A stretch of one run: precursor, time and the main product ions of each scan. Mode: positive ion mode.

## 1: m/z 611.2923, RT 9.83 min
109.1039, 13
171.1161, 15
246.7328, 13
295.2286, 18
319.2317, 15
322.1914, 14
421.2307, 14
465.2227, 19
503.2413, 25
504.2449, 15
507.2842, 13
508.2840, 16
535.2709, 20
567.2956, 100
568.2995, 51
569.2904, 15
571.2882, 14
593.2905, 15
594.2818, 14
602.9213, 14
609.3629, 13
609.4136, 24

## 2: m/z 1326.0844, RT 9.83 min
123.1156, 4
320.3357, 5
389.4161, 3
407.4229, 5
409.4045, 5
415.4305, 15
425.4348, 4
433.4389, 32
434.4426, 6
451.4512, 15
452.4492, 6
469.4626, 12
470.4630, 8
487.4729, 68
488.4745, 20
489.4834, 4
490.4752, 4
661.4034, 4
663.5397, 100
664.5425, 56
665.5423, 11
685.5150, 7

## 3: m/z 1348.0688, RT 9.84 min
685.5209, 100
686.4302, 3
686.5225, 52
687.5300, 10
688.5326, 2

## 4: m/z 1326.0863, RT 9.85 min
217.1971, 3
331.3338, 3
389.4177, 3
408.4225, 3
409.4083, 4
410.4075, 5
415.4329, 7
416.4341, 9
421.4445, 3
433.4404, 29
434.4480, 6
451.4528, 15
452.4523, 5
469.4616, 13
470.4640, 6
487.4724, 40
488.4774, 19
489.4768, 3
663.5405, 100
664.5425, 39
665.5516, 9
685.5187, 7

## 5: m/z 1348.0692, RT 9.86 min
683.5151, 3
685.5229, 100
686.5234, 45
687.5227, 13
688.5292, 2

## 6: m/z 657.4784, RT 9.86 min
143.1072, 7
185.1278, 6
250.1846, 7
273.1589, 8
287.1689, 7
313.2728, 8
347.2556, 10
351.2446, 6
351.7449, 7
359.2142, 8
425.2971, 7
449.4340, 9
461.2922, 8
469.4632, 7
483.2945, 7
487.4719, 21
651.3430, 7
654.3678, 12
654.4268, 9
654.4578, 13
655.4478, 13
657.4699, 100

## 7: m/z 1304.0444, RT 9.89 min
269.2021, 8
315.1501, 6
451.4545, 5
611.2827, 6
639.3953, 10
639.4903, 6
641.4896, 35
642.4888, 22
643.5032, 10
644.5034, 6
685.5229, 100
685.6587, 6
686.5230, 24
687.5371, 12

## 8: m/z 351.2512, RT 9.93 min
98.9762, 8
109.0292, 7
141.0531, 6
159.0641, 9
219.1033, 9
263.2013, 5
281.2211, 9
292.1953, 9
331.3007, 13
349.1929, 6
351.2466, 100

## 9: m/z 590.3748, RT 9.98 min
431.1800, 6
445.1948, 5
447.2151, 20
459.2143, 7
460.2263, 17
461.2324, 22
462.2344, 11
473.2424, 12
476.2592, 9
487.2454, 8
488.2583, 10
492.2527, 6
505.2218, 25
506.2249, 9
531.2350, 10
532.2427, 11
533.2542, 100
534.2569, 36
561.2573, 6
565.2825, 9
587.4257, 9
590.3690, 9

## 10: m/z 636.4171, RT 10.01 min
251.0911, 27
262.2518, 32
475.2480, 35
480.2463, 28
492.2102, 33
493.2603, 60
501.2212, 26
521.2488, 26
523.2292, 29
547.2282, 35
551.2626, 59
552.2715, 100
553.2834, 34
579.2592, 36
607.2668, 26
612.2847, 28
618.5814, 35
620.4017, 26
633.4151, 37
634.4155, 74
634.4991, 45
636.4078, 90

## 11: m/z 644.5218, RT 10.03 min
140.1060, 11
233.1808, 14
247.2143, 16
255.1857, 17
337.2443, 15
419.2810, 17
510.7277, 19
529.4344, 23
530.4328, 21
538.2399, 21
641.4832, 14
642.3470, 12
642.4533, 14
642.4960, 35
644.5131, 100

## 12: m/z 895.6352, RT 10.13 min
159.1186, 8
161.1406, 8
173.0964, 8
401.2779, 5
463.3015, 10
537.3872, 7
617.4064, 7
891.5753, 5
892.5293, 5
893.4320, 8
893.5309, 7
895.6240, 100

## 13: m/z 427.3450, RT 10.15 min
189.0891, 61
222.1118, 75
257.2427, 45
278.1765, 84
280.1917, 91
285.2276, 98
294.7303, 100
331.2158, 44
409.3477, 43
424.4636, 44
425.2069, 80
425.2943, 76
425.4609, 42

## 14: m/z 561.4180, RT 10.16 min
119.0874, 3
151.0809, 3
160.1226, 2
164.8581, 2
173.0833, 2
241.1515, 2
274.2120, 3
291.1931, 41
292.1949, 9
293.2088, 7
294.2141, 3
301.2109, 2
302.2162, 4
313.1991, 3
333.2047, 2
543.4055, 6
546.4637, 2
557.3760, 2
558.3857, 3
559.1364, 8
559.3979, 7
561.4138, 100

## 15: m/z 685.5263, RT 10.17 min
165.1289, 8
313.1839, 8
319.2415, 5
329.1692, 8
377.2406, 8
379.3110, 8
421.2101, 9
435.3016, 11
588.3291, 5
642.4255, 6
651.4332, 7
665.3983, 6
682.3368, 11
682.4730, 13
682.8950, 6
683.1995, 5
683.2601, 9
683.4356, 13
683.5056, 70
685.5203, 100

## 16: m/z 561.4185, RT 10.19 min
105.0717, 2
135.1209, 3
155.1090, 4
177.1317, 3
258.2353, 3
274.2249, 3
275.2031, 2
290.8102, 3
291.1943, 48
292.1980, 11
293.2079, 9
307.1879, 3
370.2706, 3
390.2257, 3
440.0319, 3
495.1316, 2
500.4029, 3
543.3976, 10
544.3976, 4
559.1274, 3
559.3915, 11
561.4124, 100

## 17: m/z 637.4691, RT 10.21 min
133.1078, 10
219.1356, 12
280.2314, 18
291.1913, 15
361.2370, 12
374.3724, 11
465.2275, 23
479.2473, 17
481.2560, 20
504.2419, 11
536.2943, 11
552.2766, 15
565.2457, 66
566.2444, 37
575.3359, 12
576.3558, 11
594.4466, 15
595.4390, 17
634.4152, 22
635.3770, 43
635.5009, 17
637.4625, 100

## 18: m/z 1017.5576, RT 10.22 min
105.0679, 19
133.0825, 23
164.0693, 99
208.0933, 34
211.1029, 15
283.2758, 22
318.1223, 18
325.1595, 19
355.1959, 17
363.1787, 20
364.1792, 15
405.1969, 25
467.2302, 20
516.3240, 15
577.2859, 20
881.4733, 26
1015.5782, 16
1017.5505, 100

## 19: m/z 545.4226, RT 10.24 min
163.1210, 8
173.0965, 9
225.0748, 6
243.0871, 7
251.2118, 8
283.2693, 13
510.3727, 8
521.2554, 6
526.4767, 6
527.4327, 6
527.4928, 11
530.4673, 6
542.5026, 5
543.3867, 7
543.4742, 6
545.4211, 100

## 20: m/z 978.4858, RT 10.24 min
133.0895, 7
165.0725, 7
271.1162, 8
516.3354, 9
535.2659, 5
537.3798, 4
549.3257, 8
919.8796, 7
974.5095, 16
975.5296, 5
976.5296, 5
976.7032, 5
978.4758, 100

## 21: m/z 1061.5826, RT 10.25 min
117.9774, 25
133.0892, 20
164.0709, 100
179.0910, 22
182.0996, 19
195.1117, 28
299.1444, 20
363.1787, 21
428.2498, 19
511.2735, 21
535.2681, 45
537.3928, 21
594.2741, 18
687.4767, 27
708.3821, 26
750.5236, 21
925.5122, 20
978.4814, 20
1059.6306, 18
1061.5751, 94

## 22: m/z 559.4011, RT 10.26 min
141.1700, 6
174.1080, 6
177.1271, 4
181.0031, 6
192.1258, 6
223.2025, 6
243.1535, 6
251.1385, 6
253.1311, 6
275.1994, 7
291.1927, 29
292.1967, 7
293.2101, 7
347.2162, 5
381.4205, 7
444.2448, 5
528.4199, 6
541.3892, 5
542.4461, 5
557.2584, 4
557.3957, 11
559.3943, 100

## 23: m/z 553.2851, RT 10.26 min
121.1022, 5
155.1032, 6
159.0841, 5
236.1724, 7
251.2047, 8
264.2610, 8
269.2226, 6
307.2361, 5
335.2513, 7
351.0817, 6
437.3116, 7
451.2174, 13
466.2400, 5
477.2724, 7
478.2906, 7
480.2652, 7
482.2264, 6
503.2472, 7
535.2699, 10
536.2727, 7
551.2811, 9
553.2803, 100

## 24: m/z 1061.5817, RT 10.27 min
133.0851, 15
164.0714, 100
181.0985, 21
195.0840, 24
195.1184, 13
208.0948, 29
257.1337, 20
288.1452, 13
342.1652, 27
343.1665, 26
361.1668, 15
363.1708, 30
376.1890, 15
403.2258, 12
535.2691, 28
1044.5376, 20
1061.5685, 93

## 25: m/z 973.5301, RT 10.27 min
105.0662, 15
164.0698, 100
165.0705, 15
166.0797, 25
181.1048, 37
195.1098, 16
207.0793, 22
208.0981, 21
230.0779, 19
259.1096, 13
261.1179, 16
263.1771, 17
271.1183, 13
298.1268, 19
302.1424, 17
317.1586, 14
318.1324, 16
363.1757, 17
548.4479, 16
655.4400, 17
969.6465, 16
970.5939, 21

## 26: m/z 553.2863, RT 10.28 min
149.0258, 6
159.0812, 7
166.0911, 8
203.0669, 9
285.2209, 8
351.3086, 9
394.2116, 7
407.2275, 8
421.2354, 10
426.1753, 7
429.2807, 7
437.1899, 9
451.2152, 11
477.2561, 7
501.7874, 7
504.2438, 7
509.2898, 8
510.3044, 7
535.2684, 15
551.3079, 10
551.3518, 8
553.2806, 100

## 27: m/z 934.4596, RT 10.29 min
155.1139, 6
164.0694, 12
290.1022, 5
424.2527, 5
466.2217, 7
535.2618, 8
536.2664, 5
545.4280, 5
600.3854, 9
630.5141, 8
653.3124, 5
924.7464, 5
929.5547, 7
930.5110, 6
932.5164, 10
932.5671, 5
934.4526, 100

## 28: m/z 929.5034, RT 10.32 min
97.1036, 23
164.0704, 100
181.0951, 22
181.1157, 43
208.0907, 15
261.0959, 18
285.1234, 15
299.1513, 27
301.1635, 25
343.1729, 21
466.1898, 17
535.2730, 15
537.3933, 27
793.4448, 15
794.4468, 26
815.4009, 16
836.5604, 22
912.4787, 20
914.4763, 16
926.6662, 23
927.5890, 22
929.4960, 77

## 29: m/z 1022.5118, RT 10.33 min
108.0885, 2
155.1115, 2
164.0708, 8
165.0730, 2
181.1013, 3
261.0927, 2
298.1408, 2
299.1439, 3
305.1178, 2
362.1629, 3
363.1829, 2
375.1788, 2
423.1876, 2
535.2705, 2
560.3988, 2
643.2725, 2
1017.5469, 3
1018.5505, 4
1018.6224, 2
1019.5440, 4
1020.2498, 2
1022.5011, 100

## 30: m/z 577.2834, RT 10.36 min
109.1003, 11
111.1149, 15
129.0686, 10
137.1327, 12
139.1641, 10
151.1444, 10
153.1585, 10
277.2899, 11
291.2310, 11
313.1744, 10
364.3181, 12
389.4137, 14
390.4169, 9
407.4244, 100
408.4332, 30
443.4480, 31
444.4435, 10
532.4861, 10
562.4793, 13
575.3719, 12
575.4266, 18
577.2815, 20

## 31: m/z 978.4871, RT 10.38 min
133.0873, 1
164.0713, 4
165.0769, 1
173.0417, 1
181.1029, 2
261.0948, 2
271.1516, 1
275.1036, 1
305.1180, 1
315.1872, 1
318.1324, 2
349.1559, 1
363.1704, 2
364.1819, 1
494.2303, 2
495.2529, 1
722.9496, 1
838.4445, 2
974.5218, 3
975.5190, 3
976.5275, 2
978.4763, 100

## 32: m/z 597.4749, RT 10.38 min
95.0827, 8
133.1041, 9
147.0887, 10
155.0831, 8
171.1137, 10
187.0708, 12
187.1429, 7
255.2031, 12
257.1881, 13
261.2289, 10
273.1781, 7
278.2267, 7
289.1805, 11
311.3080, 7
313.2706, 11
318.7455, 9
365.1603, 8
395.2430, 15
594.4786, 9
595.2493, 6
595.3938, 7
597.4707, 100

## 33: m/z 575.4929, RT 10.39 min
95.0843, 12
96.0989, 7
109.1024, 16
111.1161, 10
123.1165, 10
153.1683, 7
167.1833, 7
179.1795, 11
193.1951, 10
223.2436, 9
249.2543, 8
389.4153, 33
390.4159, 9
407.4235, 100
408.4269, 46
409.4365, 8
425.4355, 49
426.4399, 15
443.4480, 68
444.4464, 28
445.4532, 7
573.4059, 11

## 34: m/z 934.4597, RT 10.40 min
133.0851, 1
164.0708, 2
182.1011, 1
183.1024, 1
195.1203, 1
217.0761, 2
232.0934, 1
261.0970, 3
274.1014, 2
290.0952, 1
299.1411, 2
315.1791, 2
334.1248, 1
362.1475, 1
363.1729, 2
378.1477, 2
466.2015, 2
794.4331, 2
913.4767, 2
930.5086, 2
931.5001, 5
934.4500, 100

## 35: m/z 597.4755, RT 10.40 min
136.1285, 6
145.1019, 4
185.1203, 6
195.1203, 5
196.1328, 5
325.2336, 4
465.3422, 7
581.4515, 6
594.4990, 5
595.2625, 12
595.3593, 6
595.3969, 8
595.4449, 6
595.5139, 5
597.4715, 100

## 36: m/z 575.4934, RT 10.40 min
95.0873, 13
109.1010, 9
111.1171, 19
123.1192, 9
137.1320, 6
139.1484, 6
151.1464, 6
251.2663, 6
260.2336, 7
263.2727, 8
265.2237, 8
377.4140, 13
389.4143, 24
407.4259, 100
408.4296, 43
425.4356, 32
426.4415, 12
427.4534, 7
443.4460, 47
444.4468, 15
445.4608, 7
573.3975, 12

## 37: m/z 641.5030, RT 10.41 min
163.1142, 4
200.1663, 4
228.1533, 8
287.1894, 6
307.2408, 6
329.2205, 5
332.1839, 4
337.2246, 7
345.2505, 5
349.1948, 8
376.2108, 6
534.1892, 4
567.1960, 8
584.2198, 8
589.4859, 6
607.2347, 5
638.2767, 8
638.4697, 6
639.2751, 14
639.3137, 5
639.4191, 8
641.4969, 100

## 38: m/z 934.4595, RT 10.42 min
164.0715, 3
217.0691, 2
231.0839, 1
243.1173, 2
246.0689, 2
261.0951, 2
271.1484, 2
274.1068, 2
290.0998, 1
318.1340, 2
334.1228, 2
362.1563, 1
363.1643, 1
364.1784, 1
422.1899, 1
450.2137, 1
494.2326, 1
498.3364, 1
930.5100, 5
931.5024, 2
932.5822, 1
934.4479, 100

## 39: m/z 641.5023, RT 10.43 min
133.0965, 3
135.1109, 2
200.0656, 4
339.2544, 3
351.2528, 3
352.2039, 3
407.4456, 2
460.7970, 3
492.2247, 4
504.2663, 2
506.7985, 3
511.1687, 4
521.2449, 2
534.1785, 3
565.2046, 2
593.1965, 3
625.2040, 2
626.2242, 3
638.2773, 4
639.2856, 7
639.4240, 9
641.4953, 100

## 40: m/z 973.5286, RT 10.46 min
102.0506, 31
120.0403, 18
136.1212, 30
153.1138, 25
164.0705, 79
165.1233, 35
166.0754, 38
181.1013, 25
235.1234, 25
273.1221, 20
301.2185, 23
375.1672, 19
393.2377, 20
542.3952, 26
569.3026, 26
641.4976, 20
920.6004, 18
956.4910, 27
969.5970, 31
970.6231, 18
971.6339, 24
973.5161, 100

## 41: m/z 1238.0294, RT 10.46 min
110.1220, 7
139.1485, 9
141.0535, 7
153.1659, 9
167.1806, 8
179.1797, 6
181.1963, 9
225.2403, 6
389.4135, 10
390.4123, 9
407.4240, 67
408.4224, 18
425.4298, 6
426.4403, 8
443.4443, 40
444.4451, 20
584.4973, 7
619.5123, 100
620.5166, 46
621.5238, 17
623.4453, 7
641.4932, 9

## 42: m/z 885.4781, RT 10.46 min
164.0698, 100
285.1633, 27
299.1407, 23
363.1736, 23
371.2057, 18
494.2813, 27
527.2500, 27
578.2825, 29
608.2565, 28
609.2563, 25
635.4414, 38
642.4947, 24
749.3974, 20
867.6953, 18
869.4252, 24
882.5416, 31
882.5995, 29
883.5791, 25
883.6451, 25
885.4727, 51

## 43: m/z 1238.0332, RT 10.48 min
123.1129, 9
125.1318, 10
141.0552, 8
153.1642, 9
165.1674, 9
179.1829, 9
195.2090, 8
389.4145, 27
390.4130, 7
407.4254, 59
408.4295, 9
425.4334, 18
443.4453, 70
444.4426, 19
565.2504, 7
617.4387, 7
619.5133, 100
620.5162, 50
621.5187, 15
622.5206, 9
641.4929, 8
642.5001, 6

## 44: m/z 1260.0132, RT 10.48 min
565.2429, 3
598.4714, 4
635.4176, 3
638.3018, 3
639.4376, 3
641.4963, 100
642.3962, 5
642.4961, 49
643.2230, 7
643.4523, 2
643.5013, 18
644.2383, 3
644.4045, 4
644.4633, 3
644.5067, 4
646.2209, 3
656.4763, 2

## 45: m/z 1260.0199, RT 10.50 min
407.4249, 2
567.2428, 2
636.4129, 3
638.3867, 2
639.2771, 2
641.4973, 100
641.6014, 3
642.4987, 48
643.2332, 7
643.5020, 12
644.2238, 3
644.3972, 4
644.5069, 2
645.2267, 3
645.3801, 2
647.4440, 2

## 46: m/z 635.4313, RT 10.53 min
421.2413, 38
422.2433, 40
451.2148, 58
465.2287, 49
466.2280, 39
503.2446, 84
504.2480, 24
507.2713, 54
508.2772, 34
523.2372, 26
535.2675, 100
536.2722, 34
551.2621, 23
552.2741, 90
553.2726, 34
561.2471, 43
562.2545, 35
579.2611, 44
621.2667, 48
633.4020, 43
633.4176, 25
635.4252, 24

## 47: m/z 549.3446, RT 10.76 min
145.1030, 7
149.0908, 8
161.0583, 15
177.1243, 8
179.0704, 9
180.0809, 8
185.0833, 23
189.0541, 8
197.0850, 7
207.0627, 7
225.0790, 19
226.0749, 8
237.2240, 8
275.1967, 12
278.2787, 7
291.1851, 8
439.2260, 9
451.2749, 9
489.3206, 10
533.4360, 7
547.3929, 7
549.3380, 100

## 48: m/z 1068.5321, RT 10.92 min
164.0717, 9
165.0721, 4
271.1501, 4
289.1037, 5
361.1645, 4
427.2395, 3
475.3226, 3
546.3955, 5
549.3435, 6
550.3337, 4
555.3697, 5
557.4118, 4
559.3856, 4
578.4113, 3
585.4152, 3
632.4229, 4
633.4023, 3
672.5502, 4
1064.5664, 6
1065.5797, 6
1066.6509, 8
1068.5208, 100

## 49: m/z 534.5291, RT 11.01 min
149.1338, 100
265.2763, 68
273.1860, 70
291.1526, 92
301.2191, 67
315.7379, 95
370.1823, 98
483.5238, 63
494.2466, 92
532.8414, 63
534.5295, 73

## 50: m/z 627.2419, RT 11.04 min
191.1784, 7
225.0454, 7
281.0511, 7
285.0080, 9
355.0725, 7
357.2472, 8
371.1002, 11
459.2201, 11
494.1854, 12
495.1890, 12
521.1981, 7
533.2513, 9
539.1755, 12
552.1900, 8
567.2116, 70
568.2221, 19
569.2172, 32
570.2218, 11
592.2698, 10
625.2149, 9
625.4099, 7
627.2372, 100

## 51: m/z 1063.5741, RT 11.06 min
164.0687, 100
165.0769, 78
206.9685, 26
253.1127, 27
283.1011, 20
328.2788, 24
453.2105, 22
537.4063, 28
541.3907, 17
557.2939, 16
587.4105, 24
744.2164, 24
815.5414, 18
1058.7178, 18
1059.5295, 18
1061.6388, 18
1063.5833, 71

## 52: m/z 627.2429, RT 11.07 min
459.2175, 9
460.2161, 5
481.1865, 7
490.2354, 4
494.1823, 9
495.1944, 10
526.2084, 9
539.1871, 10
540.1925, 5
542.1941, 5
549.2070, 4
567.2153, 64
568.2179, 21
569.2192, 19
570.2222, 7
592.2639, 6
612.2200, 4
624.4662, 7
625.2219, 5
625.3984, 6
625.4593, 5
627.2371, 100

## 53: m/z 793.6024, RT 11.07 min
146.0558, 4
169.1023, 2
179.1042, 2
228.0991, 3
249.8638, 3
295.1334, 3
333.2481, 2
390.1891, 2
466.3764, 3
515.2546, 2
516.2529, 2
517.2739, 3
539.4453, 3
590.4034, 2
617.6019, 3
629.2563, 3
764.4140, 3
773.5314, 2
788.0547, 2
790.5096, 2
791.4744, 12
793.5955, 100

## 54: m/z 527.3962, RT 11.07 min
105.0698, 8
107.0860, 11
137.0578, 6
143.1073, 10
211.0538, 9
222.1161, 6
229.1004, 8
273.1871, 7
458.6691, 9
507.3717, 8
524.4298, 10
525.2905, 21
525.3654, 13
525.4110, 19
527.3898, 100

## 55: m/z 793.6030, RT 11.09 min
129.0935, 1
133.0621, 1
173.0967, 1
229.1938, 1
243.0823, 1
353.2514, 1
406.2992, 1
437.2122, 1
454.9626, 1
515.2604, 1
517.2722, 1
518.2877, 1
563.3453, 1
736.5043, 1
782.2358, 1
789.4797, 1
789.5916, 1
790.5422, 1
791.3682, 1
791.4644, 4
791.5630, 2
793.5950, 100

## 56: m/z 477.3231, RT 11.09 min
153.0541, 11
171.0671, 4
235.0569, 6
311.3047, 8
365.1849, 3
402.4279, 5
475.8028, 3
477.3171, 100

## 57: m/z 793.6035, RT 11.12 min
175.1305, 1
177.1642, 1
187.1552, 1
293.1824, 1
311.3048, 1
325.1366, 1
369.2180, 1
453.1785, 1
477.3215, 1
478.3059, 1
539.4035, 1
569.4207, 1
719.5847, 1
773.4033, 1
789.5161, 1
789.6436, 1
790.3644, 1
790.5093, 1
791.4622, 1
791.5462, 1
791.6270, 1
793.5948, 100

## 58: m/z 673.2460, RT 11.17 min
95.0878, 8
123.1174, 8
279.0863, 10
465.2177, 8
499.1891, 20
501.1848, 18
514.2134, 12
515.2049, 10
523.8364, 8
525.1099, 9
527.2194, 13
555.2017, 9
595.4202, 11
599.2033, 35
600.2122, 20
601.1984, 26
602.2074, 18
611.1612, 9
613.1608, 8
617.3986, 10
671.1879, 24
673.2417, 100

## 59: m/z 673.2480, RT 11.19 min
499.1891, 40
500.1972, 12
501.1897, 10
502.1870, 8
514.2126, 22
515.2252, 6
516.2125, 7
517.2188, 6
537.2094, 8
538.2033, 6
539.1990, 6
571.2101, 6
599.2056, 100
600.2103, 31
601.2075, 41
602.2068, 13
614.2305, 14
617.4014, 6
641.2058, 7
669.3283, 10
670.3337, 11
673.2447, 68

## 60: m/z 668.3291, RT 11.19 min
140.1066, 7
160.8533, 6
280.1555, 7
397.2169, 8
488.2267, 7
499.1875, 8
502.2239, 6
503.2443, 31
504.2472, 25
505.2276, 13
514.2043, 7
578.3274, 6
580.3401, 14
596.3329, 10
597.3472, 6
599.2072, 17
622.3160, 9
624.3339, 10
640.3249, 25
641.3254, 12
665.4719, 6
668.3218, 100

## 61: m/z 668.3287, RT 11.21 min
459.2599, 10
475.2635, 21
488.2174, 11
499.1902, 13
501.2256, 8
502.2471, 10
503.2457, 88
504.2471, 40
505.2251, 15
506.2337, 10
514.2139, 15
580.3395, 17
581.3408, 10
596.3382, 25
599.2007, 48
622.3209, 18
623.3141, 13
624.3328, 33
625.3395, 10
640.3293, 23
641.3328, 11
668.3240, 100

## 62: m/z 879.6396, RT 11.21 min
199.1499, 7
389.1194, 5
478.3075, 4
877.0648, 5
877.5171, 5
877.5669, 6
879.6310, 100

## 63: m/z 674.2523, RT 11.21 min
217.1001, 13
233.0795, 16
297.1005, 13
477.3141, 15
499.1891, 77
500.1996, 17
502.1908, 13
514.2111, 26
515.2197, 14
537.2039, 22
557.1935, 13
563.2451, 14
565.3068, 14
591.2634, 34
599.2079, 99
600.2085, 60
601.2036, 69
602.2032, 22
641.2413, 14
658.5717, 13
672.4470, 20
674.2454, 100

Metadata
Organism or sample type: Cyanobacteria
MS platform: maXis
Preparation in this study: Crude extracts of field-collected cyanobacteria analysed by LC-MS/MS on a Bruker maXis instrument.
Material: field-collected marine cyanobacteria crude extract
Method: maXis LC-MS/MS
Dataset: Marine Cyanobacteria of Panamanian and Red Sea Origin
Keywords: cyanobacteria
MassIVE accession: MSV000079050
